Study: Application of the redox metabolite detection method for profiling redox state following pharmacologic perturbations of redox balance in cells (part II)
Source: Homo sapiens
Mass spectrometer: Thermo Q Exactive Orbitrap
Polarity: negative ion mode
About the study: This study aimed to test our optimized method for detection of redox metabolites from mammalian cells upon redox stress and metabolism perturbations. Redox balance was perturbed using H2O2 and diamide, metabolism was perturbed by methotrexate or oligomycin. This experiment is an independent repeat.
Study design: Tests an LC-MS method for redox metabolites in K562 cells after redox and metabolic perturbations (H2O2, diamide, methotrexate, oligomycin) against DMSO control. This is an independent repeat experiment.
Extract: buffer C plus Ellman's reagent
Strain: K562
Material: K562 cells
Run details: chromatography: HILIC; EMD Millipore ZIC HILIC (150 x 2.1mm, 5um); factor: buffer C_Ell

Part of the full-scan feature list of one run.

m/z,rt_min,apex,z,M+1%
81.046,7.09,2.9e5,-,-
152.981,7.09,1.3e5,-,-
173.057,7.09,1.2e5,-,-
387.019,7.09,1.2e5,-,-
236.060,7.09,7.0e4,-,-
252.994,7.09,6.0e4,-,-
123.015,7.09,5.6e4,-,-
343.029,7.11,7.4e4,-,-
130.023,7.13,5.5e5,1,18
194.991,7.13,1.8e5,-,-
290.033,7.13,1.6e5,-,-
245.039,7.13,1.5e5,1,15
122.968,7.13,1.1e5,-,-
191.010,7.13,7.8e4,-,-
154.088,7.13,7.2e4,-,-
129.014,7.13,6.8e4,-,-
192.023,7.16,7.4e5,-,-
355.001,7.16,1.3e5,-,-
167.058,7.16,7.7e4,-,-
154.062,7.16,5.8e4,-,-
116.960,7.16,5.5e4,-,-
289.029,7.20,9.2e5,-,-
784.155,7.20,3.0e5,1,41
429.152,7.20,1.9e5,-,-
239.140,7.20,1.4e5,1,15
233.030,7.20,1.3e5,-,-
373.023,7.20,1.2e5,-,-
238.128,7.20,8.7e4,-,-
137.987,7.20,8.3e4,-,-
171.066,7.20,7.9e4,-,-
120.070,7.23,4.0e5,-,-
171.103,7.23,2.0e5,-,-
208.986,7.23,1.7e5,-,-
364.053,7.23,1.4e5,1,16
115.053,7.23,1.2e5,-,-
235.171,7.23,1.1e5,1,19
172.047,7.23,8.5e4,-,-
226.072,7.23,7.7e4,-,-
288.073,7.23,6.8e4,-,-
177.041,7.23,6.6e4,-,-
260.013,7.23,5.9e4,-,-
336.328,7.23,5.8e4,-,-
256.992,7.23,5.6e4,-,-
365.037,7.27,2.7e5,1,15
114.060,7.27,2.6e5,-,-
114.052,7.27,2.3e5,-,-
391.572,7.27,1.7e5,2,47
114.060,7.27,1.6e5,-,-
103.999,7.27,1.2e5,-,-
411.142,7.27,7.4e4,1,30
269.099,7.27,6.9e4,-,-
178.992,7.27,5.9e4,-,-
187.109,7.31,1.0e5,-,-
485.203,7.31,5.6e4,-,-
398.048,7.33,6.4e4,-,-
338.026,7.33,5.7e4,-,-
286.054,7.34,4.5e5,2,27
376.066,7.34,2.8e5,-,-
265.057,7.34,1.1e5,-,-
250.145,7.34,9.8e4,-,-
133.087,7.34,8.0e4,-,-
287.052,7.34,6.4e4,-,-
459.328,7.34,5.6e4,-,-
573.117,7.38,6.4e5,1,29
105.019,7.38,6.4e5,-,-
112.988,7.38,4.6e5,-,-
275.041,7.38,2.6e5,1,15
332.076,7.38,1.9e5,1,13
180.057,7.38,1.3e5,-,-
157.051,7.38,8.8e4,-,-
179.002,7.38,6.8e4,-,-
360.106,7.40,8.5e4,1,30
99.009,7.41,9.2e5,1,5
351.075,7.41,6.9e5,1,11
168.078,7.41,5.3e5,-,-
229.959,7.41,4.1e5,1,7
145.014,7.41,3.7e5,-,-
171.030,7.41,3.7e5,-,-
185.969,7.41,2.8e5,-,-
242.041,7.41,2.2e5,-,-
370.946,7.41,2.1e5,1,4
76.970,7.41,1.8e5,-,-
93.035,7.41,1.4e5,-,-
344.986,7.41,1.4e5,1,5
74.991,7.41,1.4e5,-,-
350.078,7.41,1.3e5,-,-
392.061,7.41,1.3e5,1,6
215.020,7.41,1.2e5,-,-
332.136,7.41,1.2e5,-,-
294.994,7.41,1.0e5,-,-
355.053,7.41,9.3e4,-,-
350.089,7.41,9.3e4,-,-
342.095,7.41,9.3e4,-,-
574.003,7.41,9.3e4,1,42
180.077,7.41,9.0e4,-,-
421.117,7.41,8.9e4,1,28
293.052,7.41,8.8e4,-,-
594.212,7.41,8.7e4,1,32
292.083,7.41,8.1e4,-,-
138.968,7.41,7.8e4,-,-
789.240,7.41,7.4e4,-,-
220.047,7.41,7.3e4,-,-
159.030,7.41,7.0e4,-,-
377.069,7.41,6.9e4,-,-
369.085,7.41,6.6e4,-,-
236.024,7.41,6.5e4,-,-
597.133,7.41,5.8e4,1,38
302.065,7.41,5.7e4,-,-
354.084,7.43,9.0e5,1,19
394.076,7.43,1.7e5,1,22
392.158,7.43,5.7e4,-,-
190.094,7.45,1.1e6,-,-
372.094,7.45,6.6e5,1,18
405.105,7.45,5.4e5,1,19
171.139,7.45,4.5e5,-,-
204.088,7.45,4.0e5,-,-
186.087,7.45,3.8e5,-,-
586.180,7.45,2.8e5,1,41
163.040,7.45,2.8e5,-,-
399.098,7.45,1.6e5,-,-
393.150,7.45,1.5e5,1,5
181.064,7.45,1.4e5,-,-
311.116,7.45,1.3e5,-,-
119.050,7.45,1.1e5,-,-
371.110,7.45,1.1e5,1,20
135.045,7.45,1.0e5,-,-
179.035,7.45,9.9e4,-,-
189.091,7.45,9.6e4,-,-
361.141,7.45,7.7e4,-,-
218.023,7.45,7.7e4,-,-
320.076,7.45,7.7e4,-,-
564.185,7.45,7.5e4,1,32
182.964,7.45,7.4e4,-,-
201.041,7.45,6.7e4,-,-
212.076,7.45,6.6e4,-,-
265.044,7.45,6.6e4,-,-
421.080,7.45,6.5e4,-,-
303.036,7.45,6.5e4,-,-
310.094,7.45,6.5e4,-,-
309.101,7.45,6.2e4,-,-
294.180,7.45,6.2e4,-,-
124.988,7.45,6.1e4,-,-
401.044,7.45,5.9e4,-,-
173.043,7.45,5.6e4,-,-
148.044,7.45,5.6e4,-,-
300.026,7.47,9.8e4,-,-
300.040,7.47,7.3e4,-,-
265.074,7.49,4.9e5,1,11
391.155,7.49,3.5e5,-,-
264.078,7.49,1.3e5,-,-
189.077,7.49,1.2e5,-,-
180.074,7.49,1.2e5,-,-
608.162,7.49,7.6e4,1,28
174.041,7.49,7.2e4,-,-
219.032,7.52,4.4e5,1,9
158.003,7.52,1.6e5,-,-
196.062,7.52,9.6e4,-,-
218.036,7.52,9.3e4,-,-
380.048,7.52,7.7e4,-,-
393.092,7.52,7.3e4,-,-
427.087,7.52,6.3e4,-,-
305.033,7.54,1.3e5,1,7
149.046,7.56,9.2e5,1,6
297.047,7.56,6.4e5,1,13
212.024,7.56,2.6e5,-,-
279.036,7.56,1.9e5,1,19
112.012,7.56,8.3e4,-,-
304.049,7.56,7.5e4,-,-
122.025,7.56,6.8e4,-,-
185.082,7.56,5.9e4,-,-
374.997,7.58,9.6e4,-,-
308.013,7.58,6.2e4,-,-
341.073,7.59,1.8e5,1,15
323.063,7.63,1.4e5,-,-
194.991,7.63,1.2e5,-,-
387.019,7.63,7.1e4,-,-
74.994,7.67,9.5e4,-,-
188.940,7.67,6.6e4,-,-
112.988,7.70,4.7e5,-,-
283.069,7.70,1.1e5,-,-
341.173,7.70,9.1e4,1,21
222.044,7.70,6.8e4,-,-
177.041,7.70,6.6e4,-,-
222.099,7.74,3.4e5,-,-
233.031,7.74,1.4e5,-,-
92.022,7.74,7.3e4,-,-
347.026,7.76,1.0e6,1,14
101.024,7.78,7.8e5,-,-
99.009,7.78,6.7e5,-,-
259.005,7.78,3.0e5,-,-
293.069,7.78,1.1e5,-,-
366.988,7.78,6.2e4,-,-
166.055,7.81,8.9e5,-,-
384.051,7.81,1.1e5,1,29
255.032,7.81,9.9e4,-,-
212.003,7.81,5.9e4,-,-
403.556,7.85,8.3e5,2,29
808.123,7.85,5.9e5,1,31
257.031,7.85,1.3e5,1,15
158.987,7.85,1.2e5,-,-
